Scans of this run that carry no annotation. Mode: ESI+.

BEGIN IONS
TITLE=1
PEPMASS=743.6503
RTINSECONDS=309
166.125 457
231.132 553
264.121 478
307.168 489
319.360 489
325.244 510
337.098 457
347.193 563
349.192 467
350.236 584
375.139 478
381.273 457
382.201 553
382.256 532
408.973 489
409.139 478
427.664 467
436.752 489
468.211 467
509.094 457
511.238 467
576.936 584
577.360 467
578.362 999
641.928 457
647.398 467
691.304 478
696.325 457
END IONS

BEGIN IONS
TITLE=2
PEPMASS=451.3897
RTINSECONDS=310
104.071 107
112.074 138
117.067 110
160.125 109
162.091 151
181.042 164
182.071 153
182.092 116
183.054 142
196.052 313
214.086 109
215.136 109
215.170 105
224.197 120
294.126 530
295.129 142
402.268 164
403.687 149
404.238 390
419.242 131
420.232 155
421.305 999
421.690 110
422.246 228
422.311 379
436.259 490
448.237 353
449.244 403
END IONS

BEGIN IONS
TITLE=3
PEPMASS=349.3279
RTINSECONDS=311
107.085 108
165.088 105
170.106 105
181.081 103
183.116 103
191.184 125
194.161 117
215.141 101
220.100 120
225.163 103
252.115 115
257.138 105
262.104 105
271.170 117
286.120 110
288.217 103
297.187 115
306.026 127
309.193 105
315.128 117
319.157 127
328.080 120
331.231 103
333.196 113
333.280 101
347.033 144
347.179 357
347.217 999
END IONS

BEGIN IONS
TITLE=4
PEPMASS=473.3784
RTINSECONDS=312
91.056 509
119.088 705
146.060 793
147.081 529
164.107 823
165.008 509
170.192 617
184.059 480
185.068 500
198.191 490
199.033 500
220.171 480
222.060 558
229.130 480
260.081 529
264.079 568
280.100 529
319.171 509
328.711 509
351.137 842
353.239 519
358.879 529
376.072 500
415.291 598
420.232 500
430.013 568
438.234 999
442.212 607
END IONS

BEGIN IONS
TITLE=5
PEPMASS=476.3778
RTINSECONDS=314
95.102 73
99.987 72
138.103 77
180.966 74
186.090 72
190.052 94
200.027 93
218.087 81
222.068 118
264.077 104
268.237 76
279.188 126
333.105 79
348.670 88
364.282 86
366.210 86
409.222 80
409.283 119
412.187 72
414.285 77
422.781 79
442.220 80
450.206 81
460.186 121
466.211 102
474.081 83
474.240 999
474.280 609
END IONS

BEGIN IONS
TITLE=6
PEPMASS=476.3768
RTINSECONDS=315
95.046 140
146.120 140
147.086 148
163.159 140
164.042 134
185.063 142
190.931 156
200.106 159
204.073 134
222.073 230
223.093 137
224.203 151
241.104 137
261.100 140
264.979 134
279.192 164
293.934 140
295.084 183
297.128 213
341.221 148
427.228 137
429.184 145
444.735 148
446.253 405
447.252 153
466.151 140
474.234 999
474.281 884
END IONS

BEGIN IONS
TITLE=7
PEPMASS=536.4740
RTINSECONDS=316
143.095 790
150.130 835
164.088 656
178.052 760
203.106 746
223.108 671
224.206 686
232.070 760
235.127 731
243.129 746
265.154 731
280.134 686
317.691 909
358.084 686
376.204 716
378.759 775
382.230 671
398.197 731
402.194 790
403.200 746
405.221 746
407.683 835
414.227 820
427.273 731
443.041 731
448.249 746
533.325 716
534.297 999
END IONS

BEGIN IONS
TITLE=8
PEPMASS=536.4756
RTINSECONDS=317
120.080 552
163.062 611
169.100 552
181.086 529
190.038 658
202.086 588
204.151 576
236.034 588
238.120 564
297.149 541
300.158 752
307.186 564
325.193 705
328.080 588
347.219 600
380.208 541
382.195 999
383.204 576
456.247 552
468.328 611
481.714 741
486.179 541
488.199 564
500.306 552
503.141 741
503.190 611
533.302 588
534.293 964
END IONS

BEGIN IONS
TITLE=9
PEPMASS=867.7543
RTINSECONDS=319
214.082 16
228.097 25
241.106 27
242.116 17
243.119 17
276.073 17
277.083 32
290.088 17
318.086 374
319.089 43
320.084 110
398.265 50
442.212 62
444.216 41
446.222 17
460.221 33
461.228 17
474.239 88
475.238 49
476.237 42
477.241 21
490.312 48
491.314 21
492.249 999
493.252 248
494.245 418
495.250 85
496.250 22
END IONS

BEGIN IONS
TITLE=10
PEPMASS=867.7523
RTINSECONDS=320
227.090 19
228.103 23
242.112 24
276.075 18
290.091 18
304.108 17
306.086 20
318.086 384
319.090 48
320.084 131
321.086 32
398.266 68
442.209 51
443.212 22
444.220 37
460.223 37
461.228 20
462.222 27
474.236 150
475.236 20
476.238 38
490.231 18
490.312 19
492.249 999
493.252 235
494.247 364
495.247 70
496.248 26
END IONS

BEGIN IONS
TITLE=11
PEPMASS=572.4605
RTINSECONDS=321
135.080 655
179.054 777
180.062 999
188.022 488
206.129 522
209.139 488
221.088 488
221.133 477
229.134 488
253.118 500
284.097 522
322.132 577
338.101 566
348.150 500
352.167 488
366.157 500
376.185 522
377.177 488
387.264 566
388.769 577
395.255 577
408.190 533
417.285 677
457.182 566
460.237 522
525.180 688
539.018 500
570.294 555
END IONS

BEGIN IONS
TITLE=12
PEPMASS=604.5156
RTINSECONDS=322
175.120 40
180.063 173
181.059 78
194.078 334
195.083 46
208.090 41
265.113 50
275.173 94
276.178 53
322.135 168
323.142 99
376.185 181
377.189 67
390.200 47
391.209 205
392.210 70
404.214 89
421.209 54
423.198 64
434.222 49
434.302 45
454.760 40
486.256 999
487.261 389
488.260 92
504.268 414
505.268 199
602.335 48
END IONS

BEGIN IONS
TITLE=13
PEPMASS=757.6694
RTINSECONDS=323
166.914 279
201.078 292
235.200 366
244.248 261
290.065 310
301.183 304
305.142 447
330.091 267
342.125 261
372.224 267
381.260 676
382.233 261
383.163 292
396.265 652
397.278 832
398.271 999
419.192 292
442.263 366
446.226 292
446.541 354
452.172 298
458.242 347
476.267 261
494.794 298
691.399 267
713.760 323
725.342 267
754.530 267
END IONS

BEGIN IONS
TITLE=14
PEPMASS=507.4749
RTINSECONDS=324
121.064 631
136.074 999
150.059 585
187.115 723
197.217 562
288.241 712
306.078 597
308.135 666
320.218 562
323.112 551
325.240 620
328.661 562
336.094 735
349.707 643
350.106 597
354.134 654
376.100 723
401.317 609
402.238 585
413.720 562
419.285 861
442.246 620
456.272 620
488.714 585
490.208 746
505.283 712
505.367 551
505.706 666
END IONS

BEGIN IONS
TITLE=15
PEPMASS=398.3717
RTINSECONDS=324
127.083 10
250.277 11
319.216 11
363.219 12
364.237 14
365.239 10
368.254 15
396.271 999
END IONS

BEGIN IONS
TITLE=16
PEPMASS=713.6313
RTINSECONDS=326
147.119 186
148.086 317
150.091 193
183.052 208
200.081 186
242.282 412
296.121 237
358.728 186
388.152 222
396.268 266
398.266 547
399.282 259
438.171 186
438.237 999
452.222 204
466.224 204
470.268 343
471.285 222
472.256 452
491.239 233
562.749 193
606.443 186
632.199 186
643.164 208
649.348 204
697.186 237
711.418 325
711.767 211
END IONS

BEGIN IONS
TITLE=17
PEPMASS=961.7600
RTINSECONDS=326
241.106 124
242.116 80
243.119 26
248.043 23
273.098 23
276.070 23
277.082 121
278.085 25
279.080 84
290.090 18
306.084 30
309.072 32
318.084 114
319.086 58
320.085 26
321.089 23
442.207 54
443.213 21
444.220 30
460.219 38
474.239 92
475.244 30
476.237 18
492.248 999
493.251 262
494.245 354
495.247 110
496.246 21
END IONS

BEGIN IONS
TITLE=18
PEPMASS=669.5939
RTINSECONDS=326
147.081 657
181.939 618
229.118 815
237.089 684
237.141 750
241.076 999
242.075 644
269.160 657
301.182 618
306.099 657
309.198 697
312.084 592
326.198 605
368.263 670
385.132 789
402.233 618
406.230 684
420.261 631
440.219 670
443.351 880
453.098 644
472.254 618
491.235 920
492.769 670
494.210 605
508.192 750
548.240 657
567.261 644
END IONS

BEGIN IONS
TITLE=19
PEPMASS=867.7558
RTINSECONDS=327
184.065 66
226.844 32
240.094 34
241.105 153
242.114 85
277.081 257
279.080 70
308.080 60
309.074 42
318.089 115
319.088 64
320.081 95
347.218 32
398.266 98
443.211 53
444.216 74
446.228 51
456.676 32
460.220 40
462.214 34
474.238 165
476.238 44
480.241 34
492.249 999
493.251 345
494.248 376
495.246 112
735.143 33
END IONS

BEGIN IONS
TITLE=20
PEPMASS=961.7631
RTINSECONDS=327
212.069 16
241.106 155
242.113 84
243.119 19
248.044 19
277.082 140
279.082 35
280.084 21
306.083 18
309.074 60
318.086 98
319.090 18
320.085 38
332.098 21
334.098 15
442.206 28
443.211 21
444.223 28
445.219 17
460.221 30
474.238 98
475.239 26
476.235 27
492.248 999
493.249 329
494.246 367
495.246 126
496.248 16
END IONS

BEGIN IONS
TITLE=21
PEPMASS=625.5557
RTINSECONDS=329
142.088 500
147.116 450
181.102 539
199.093 470
201.038 695
214.091 470
214.124 558
217.051 568
241.103 539
247.107 450
282.095 500
289.174 460
308.118 460
325.196 519
331.281 460
382.302 480
418.199 500
435.256 617
440.740 539
444.252 509
453.700 636
455.656 539
456.208 460
492.245 735
531.555 460
538.426 460
551.225 529
622.432 999
END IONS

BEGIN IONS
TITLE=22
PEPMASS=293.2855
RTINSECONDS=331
105.068 942
119.083 851
131.079 488
145.063 522
160.132 999
165.088 636
166.041 579
176.056 556
178.041 624
187.060 772
200.083 647
205.156 624
212.061 533
213.088 545
219.116 556
223.149 511
227.153 613
230.092 692
231.210 511
235.172 500
239.101 624
252.140 500
257.115 715
280.720 590
283.015 511
286.079 545
291.193 965
291.226 624
END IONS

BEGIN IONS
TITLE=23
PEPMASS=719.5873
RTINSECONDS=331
155.120 232
165.083 246
207.175 212
236.138 212
263.129 212
274.138 333
302.176 222
341.183 265
349.238 236
359.194 304
361.193 232
381.223 232
383.182 236
415.259 285
447.230 251
453.221 212
459.247 999
460.248 376
471.662 241
481.177 275
492.239 285
539.267 261
556.297 227
574.883 270
620.331 381
660.052 227
662.318 217
685.228 217
END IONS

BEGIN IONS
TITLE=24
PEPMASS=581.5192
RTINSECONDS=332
93.070 167
101.095 206
133.050 175
139.075 144
163.148 144
171.066 277
183.116 161
200.107 167
279.191 881
280.200 209
281.208 164
293.051 158
293.179 175
301.175 390
302.170 167
309.180 150
325.199 652
325.232 666
343.240 147
375.224 257
425.178 164
444.067 158
493.324 999
494.333 226
549.195 161
578.282 226
578.363 147
579.363 426
END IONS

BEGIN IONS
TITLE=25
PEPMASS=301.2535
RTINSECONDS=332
101.023 571
105.076 682
109.063 666
109.095 618
124.124 761
131.082 603
131.120 587
133.105 650
148.074 650
163.978 936
165.912 888
207.182 904
210.092 618
213.091 840
216.102 745
221.204 698
223.143 587
227.144 603
237.065 729
240.993 967
247.060 698
269.137 587
283.193 999
290.196 634
291.167 682
295.149 571
299.166 856
299.195 587
END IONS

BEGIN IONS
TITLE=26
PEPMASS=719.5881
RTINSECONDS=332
137.050 93
203.097 91
226.122 100
227.009 82
261.145 100
274.141 212
294.995 84
319.207 86
342.220 84
359.192 294
360.199 136
363.204 84
383.197 112
430.260 87
443.216 84
447.264 84
459.248 999
460.249 121
462.194 98
462.250 116
486.262 82
539.835 102
580.214 84
592.849 82
620.332 293
621.329 144
670.229 112
700.426 84
END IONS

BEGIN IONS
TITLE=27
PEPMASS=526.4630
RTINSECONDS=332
135.089 321
162.093 316
179.060 338
200.080 293
203.174 468
207.173 468
219.172 282
225.184 395
225.221 412
226.232 288
244.087 288
253.213 999
261.077 293
271.227 316
272.150 282
274.194 350
290.112 299
353.685 333
362.166 401
366.194 282
374.118 321
382.832 288
387.208 305
395.271 457
399.752 288
407.296 361
442.233 491
451.291 485
END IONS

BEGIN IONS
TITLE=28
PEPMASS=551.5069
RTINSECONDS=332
191.112 23
237.151 25
251.132 37
262.929 24
263.131 183
264.136 57
265.021 23
279.192 999
280.195 344
281.140 201
281.196 31
282.142 50
293.108 28
293.145 23
293.207 241
294.209 71
295.155 286
296.161 67
299.148 46
300.155 39
301.174 37
304.149 28
313.167 287
314.172 66
331.181 38
347.704 24
519.324 25
548.289 29
END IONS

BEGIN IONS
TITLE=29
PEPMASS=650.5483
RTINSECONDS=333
181.058 205
195.135 213
253.101 234
277.214 209
279.192 255
295.197 213
301.176 384
305.166 230
313.118 234
314.173 255
332.078 209
347.220 343
362.164 999
363.166 301
381.152 339
383.194 435
384.154 343
393.256 222
398.267 247
438.200 259
454.231 769
466.233 359
486.214 339
493.215 389
521.274 259
573.337 238
620.364 226
648.360 230
END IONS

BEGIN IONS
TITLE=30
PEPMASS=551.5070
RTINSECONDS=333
151.006 15
251.131 39
263.129 233
264.137 49
279.192 999
280.195 206
281.141 126
281.195 30
282.143 39
283.161 25
285.138 19
285.205 15
293.206 239
294.135 20
294.211 57
295.158 256
295.217 26
296.160 77
296.698 14
297.174 14
299.152 75
300.160 19
313.167 257
314.171 64
317.153 15
331.177 110
332.179 19
537.375 22
END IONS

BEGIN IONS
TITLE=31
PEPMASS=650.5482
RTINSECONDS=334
175.101 153
183.062 144
266.133 168
279.182 162
295.155 236
337.184 212
362.167 595
366.206 150
379.192 159
382.224 218
382.252 144
395.198 141
412.118 147
438.194 177
453.222 619
454.229 999
455.227 368
475.784 189
485.211 159
486.222 212
498.252 194
517.270 165
556.216 144
573.344 256
578.276 209
581.365 203
620.359 277
648.375 197
END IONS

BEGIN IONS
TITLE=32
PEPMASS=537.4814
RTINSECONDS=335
248.158 11
279.193 999
280.195 161
281.197 25
535.297 11
535.340 10
535.382 16
END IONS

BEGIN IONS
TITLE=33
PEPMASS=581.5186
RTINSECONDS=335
148.120 148
151.072 241
155.103 145
185.095 137
203.140 219
246.185 135
279.192 510
280.196 137
291.143 145
301.174 915
309.145 145
309.184 193
311.200 148
321.686 137
325.196 750
325.233 899
326.196 185
326.234 399
336.257 132
345.193 135
460.254 132
484.084 153
493.326 999
494.322 251
547.336 174
578.300 153
578.346 143
579.360 478
END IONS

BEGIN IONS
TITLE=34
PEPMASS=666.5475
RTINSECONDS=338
153.039 70
166.047 260
181.055 212
182.060 102
183.059 70
238.091 137
251.101 115
252.097 109
256.094 132
306.237 100
337.186 174
349.156 231
362.169 571
363.167 175
384.152 271
385.148 75
398.268 109
438.196 159
439.205 89
452.216 168
453.223 999
454.228 175
455.222 146
470.227 149
485.209 256
486.211 76
592.296 93
648.363 83
END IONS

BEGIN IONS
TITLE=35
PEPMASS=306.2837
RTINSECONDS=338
95.081 613
97.066 679
109.101 613
133.103 693
164.031 719
170.020 999
175.149 613
189.150 600
191.192 746
203.182 760
221.076 560
221.109 693
230.083 706
241.107 586
244.129 800
258.198 746
259.203 533
260.168 613
262.104 586
262.961 666
263.093 586
270.153 639
275.204 639
282.108 560
285.128 533
288.142 600
289.211 639
293.742 719
END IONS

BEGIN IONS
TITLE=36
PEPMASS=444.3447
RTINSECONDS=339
51.004 558
91.062 480
130.072 480
137.127 509
165.121 578
180.102 480
186.047 823
188.082 587
205.107 529
213.041 490
227.138 509
278.225 558
285.154 607
293.057 490
305.211 490
315.182 568
316.180 636
352.211 480
362.241 480
387.271 500
396.753 500
408.402 480
413.262 509
427.304 999
428.305 812
441.260 725
442.250 705
444.339 548
END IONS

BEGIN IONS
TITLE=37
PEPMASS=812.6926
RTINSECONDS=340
155.107 257
157.086 242
222.086 227
245.165 242
252.089 217
296.257 252
340.874 222
344.133 247
355.183 222
361.234 331
362.236 277
364.258 247
414.221 227
441.128 232
472.738 227
474.235 999
475.240 524
476.244 692
478.250 321
561.918 247
589.332 227
599.358 232
691.362 425
693.413 302
695.432 232
705.538 316
769.484 222
794.471 292
END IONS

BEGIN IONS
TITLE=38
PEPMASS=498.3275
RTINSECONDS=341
111.116 46
146.057 44
153.089 52
172.050 47
182.081 50
189.161 46
189.970 45
197.030 47
198.028 49
207.233 47
218.060 46
224.091 53
253.136 44
289.719 44
310.665 53
321.084 62
341.150 45
342.132 44
350.184 47
402.042 44
404.195 46
429.707 46
447.134 44
465.310 43
495.251 173
495.313 43
496.199 999
498.333 75
END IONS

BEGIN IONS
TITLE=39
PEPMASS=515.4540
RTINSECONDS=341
112.081 218
138.047 214
143.086 185
149.061 193
150.957 210
174.128 214
181.215 214
204.066 193
217.048 197
224.098 193
229.073 185
253.089 193
255.946 197
275.194 189
313.203 185
314.232 202
333.672 255
346.222 234
370.770 197
384.272 999
385.277 321
416.241 189
425.219 214
441.213 206
480.772 202
481.295 202
512.156 284
513.240 206
END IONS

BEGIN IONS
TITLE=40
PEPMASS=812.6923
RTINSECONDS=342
219.140 201
360.101 247
361.236 847
363.237 321
385.136 210
386.242 251
474.240 999
475.235 863
476.245 411
476.314 206
477.256 444
478.249 658
479.259 218
492.253 296
493.250 292
497.245 226
598.355 206
690.371 526
691.374 440
693.422 625
694.414 382
695.428 345
750.476 683
751.471 337
752.481 214
769.451 247
794.474 234
795.471 292
END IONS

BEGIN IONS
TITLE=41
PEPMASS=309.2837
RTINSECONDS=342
92.056 258
107.066 264
123.117 302
131.086 314
151.075 258
153.168 333
159.120 283
161.124 522
182.998 295
185.128 365
208.173 321
219.199 302
222.006 270
229.046 346
230.240 270
232.210 283
248.100 314
257.135 321
261.142 321
262.146 283
266.143 327
268.143 289
275.144 314
275.195 465
286.140 276
289.184 295
295.155 308
307.189 999
END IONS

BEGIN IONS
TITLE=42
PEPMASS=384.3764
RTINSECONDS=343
60.949 29
112.966 26
119.085 26
121.112 25
133.064 41
154.041 26
223.132 26
235.129 164
236.129 44
237.169 25
239.233 25
263.163 43
266.097 33
271.153 143
272.160 35
277.216 56
307.182 42
308.132 26
313.185 31
333.210 26
342.151 26
347.218 999
348.223 245
349.235 31
350.232 32
369.672 26
370.204 26
375.721 25
END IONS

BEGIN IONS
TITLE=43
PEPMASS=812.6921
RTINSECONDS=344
292.904 134
332.673 174
343.333 129
361.233 311
382.143 132
386.239 126
388.223 126
439.200 132
449.147 132
450.244 225
455.168 129
474.237 999
476.244 463
477.240 207
492.244 164
496.209 205
598.343 207
628.035 126
674.371 126
690.366 483
693.416 544
694.411 324
750.477 253
751.488 265
768.443 265
769.455 268
794.462 339
795.472 132
END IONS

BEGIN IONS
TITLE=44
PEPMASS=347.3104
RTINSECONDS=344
93.072 216
107.084 220
120.086 225
121.101 428
123.079 229
133.096 346
143.088 268
145.102 428
146.103 238
149.090 220
161.130 324
175.108 324
188.918 216
209.084 251
219.166 229
257.192 259
274.791 212
275.203 999
276.201 307
289.217 622
290.222 311
291.228 212
313.196 333
327.201 251
327.882 220
328.131 220
345.208 346
345.327 225
END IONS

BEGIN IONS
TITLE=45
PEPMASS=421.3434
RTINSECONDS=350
105.068 661
145.075 605
147.079 718
165.050 675
186.049 605
199.063 661
207.092 703
210.081 661
210.139 718
214.039 648
222.158 675
237.237 591
266.095 648
280.167 718
295.974 591
311.146 648
321.151 648
350.173 760
363.173 605
372.239 619
382.167 619
385.304 633
386.719 648
387.702 648
402.223 999
413.234 648
418.218 633
419.201 929
END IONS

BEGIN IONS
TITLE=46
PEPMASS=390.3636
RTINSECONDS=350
103.127 999
123.117 567
143.145 530
149.095 690
153.960 567
169.059 851
190.008 690
191.021 493
193.112 555
199.144 678
206.189 555
223.129 505
265.102 493
265.139 493
267.091 543
275.156 567
275.204 678
279.195 949
289.231 518
308.285 654
315.210 690
327.169 543
329.188 567
351.149 616
366.088 727
374.203 505
382.213 690
388.172 518
END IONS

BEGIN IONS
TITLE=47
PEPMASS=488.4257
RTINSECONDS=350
160.040 191
167.009 194
180.105 191
184.033 320
198.090 204
202.045 281
212.063 216
221.059 197
232.091 239
235.139 210
241.110 175
242.119 339
252.026 207
254.081 175
279.209 255
311.248 181
318.087 556
332.100 207
419.171 236
421.226 175
424.172 200
442.192 378
458.184 999
459.184 259
460.176 262
474.217 336
485.294 197
486.278 401
END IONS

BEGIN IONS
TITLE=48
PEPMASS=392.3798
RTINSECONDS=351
136.093 408
149.025 439
153.077 344
158.962 352
170.044 384
175.062 320
193.161 368
210.090 344
220.175 376
221.029 360
247.170 495
253.168 424
256.096 344
266.123 360
279.196 376
280.193 344
283.199 400
290.193 320
293.190 368
310.027 424
311.669 384
316.189 384
335.230 480
349.179 400
367.101 424
377.660 384
390.258 999
390.442 487
END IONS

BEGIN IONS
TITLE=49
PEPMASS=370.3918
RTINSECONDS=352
95.089 61
105.074 72
121.096 58
123.113 62
125.010 75
133.103 61
136.074 58
153.999 69
181.164 57
185.030 71
244.092 61
256.226 58
260.101 64
292.260 236
293.088 69
293.266 61
294.271 112
312.200 62
313.059 75
320.256 112
324.329 60
327.197 67
328.654 86
338.266 999
339.268 108
348.068 67
352.309 58
368.253 92
END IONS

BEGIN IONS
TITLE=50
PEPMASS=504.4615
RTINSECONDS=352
111.114 109
137.058 109
147.043 135
165.006 147
167.045 137
205.102 105
224.176 115
234.087 127
265.063 105
294.169 111
361.265 111
378.223 236
406.216 119
407.322 113
426.176 111
429.311 226
442.193 151
444.193 207
445.198 117
471.710 113
474.225 107
483.699 121
487.712 149
489.314 117
501.197 999
502.191 345
502.306 125
502.754 238
END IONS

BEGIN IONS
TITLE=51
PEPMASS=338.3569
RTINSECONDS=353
80.077 528
95.083 427
132.097 584
138.140 483
205.929 517
207.029 404
208.067 528
208.208 449
215.056 471
233.196 494
251.198 685
253.206 471
258.280 999
264.101 595
265.211 483
276.201 427
281.140 393
292.265 685
295.157 629
296.169 606
300.168 539
308.227 505
323.227 517
334.945 494
336.227 483
336.323 393
END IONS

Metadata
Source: Cyanobacteria
Instrument: maXis
Preparation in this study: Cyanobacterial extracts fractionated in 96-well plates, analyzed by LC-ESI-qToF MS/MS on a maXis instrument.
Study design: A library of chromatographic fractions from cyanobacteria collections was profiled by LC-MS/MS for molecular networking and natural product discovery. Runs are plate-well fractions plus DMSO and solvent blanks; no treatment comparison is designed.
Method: LC-ESI-qToF MS/MS, maXis
Title: Cyanobacteria
